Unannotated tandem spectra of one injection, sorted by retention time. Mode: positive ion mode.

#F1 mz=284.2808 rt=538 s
strong (>30%): 97.0663 111.0816 138.0974 143.0867 143.1081 158.9065 189.1617 202.9095 210.1431 217.9144 229.2390 237.1809 260.0825 282.2832

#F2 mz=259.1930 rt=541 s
strong (>30%): 95.0830 129.0684 147.1224 159.0971 161.1262 174.1113 175.1130 185.1198 189.0028 212.1204 225.1723 257.1010 257.1803 257.2497

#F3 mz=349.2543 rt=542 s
strong (>30%): 128.0442 131.0924 141.1322 163.0233 169.1098 175.0708 191.1065 197.2025 218.1741 257.1483 305.2489 347.1711 347.2189 347.2543

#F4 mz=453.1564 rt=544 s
strong (>30%): 371.2553 372.2597
medium (5-30%): 119.0885 141.1251 173.0732 201.1306 327.0798 332.8971 343.2228 345.3131 367.1625 369.2694 421.2932 451.2376

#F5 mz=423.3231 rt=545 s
strong (>30%): 139.0411 235.1314 263.1633 264.1731 327.0891 421.2189
medium (5-30%): 106.0669 127.1183 157.0807 257.1900 285.1433 321.1468 347.2584 358.1747

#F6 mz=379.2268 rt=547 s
strong (>30%): 132.0875 144.0735 149.0982 149.1322 165.1207 199.1491 207.1140 243.9385 250.1394 317.7581 331.2561 346.1678 376.2423 377.2656

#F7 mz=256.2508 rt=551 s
strong (>30%): 163.0720 163.9090 181.0766 191.1791 196.9461 207.1804 209.1870 215.0372 254.2253

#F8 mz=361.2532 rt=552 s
strong (>30%): 109.1009 136.0596 149.0308 187.1481 207.1750 226.9501 269.2724 285.7900 323.2589 324.0284 347.2546 359.1422 359.1711 359.3031

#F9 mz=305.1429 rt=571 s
strong (>30%): 123.0833 133.0995 177.0949 220.8837 238.9077 258.8856 271.9078 289.1743 289.2623 303.1047 303.1534

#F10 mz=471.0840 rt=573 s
strong (>30%): 91.0559 172.1154 173.1182 226.9523 265.9602 286.0348 469.2931
medium (5-30%): 158.9735 200.9500 226.2504 288.0371 295.1770 305.2495 395.1342

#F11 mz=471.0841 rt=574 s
strong (>30%): 172.1142 469.2937
medium (5-30%): 116.0519 128.1414 173.1129 200.9463 245.1233 258.8703 268.0267 286.0359 409.4402 468.3141 468.5071 469.3954

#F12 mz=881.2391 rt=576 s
strong (>30%): 471.1019 473.1011
medium (5-30%): 116.0512 172.1144 226.9536 268.0641 286.0313 288.0394 472.1055 474.1099 475.0994
weak (<5%): 223.0956 336.1497 634.8857

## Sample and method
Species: Cyanobacteria
Acquired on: maXis
Study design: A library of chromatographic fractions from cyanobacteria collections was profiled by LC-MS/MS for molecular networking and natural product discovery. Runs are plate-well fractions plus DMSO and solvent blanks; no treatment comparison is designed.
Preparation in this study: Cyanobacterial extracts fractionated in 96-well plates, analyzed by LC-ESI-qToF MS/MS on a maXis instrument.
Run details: method: LC-ESI-qToF MS/MS, maXis
Title: Cyanobacteria
MassIVE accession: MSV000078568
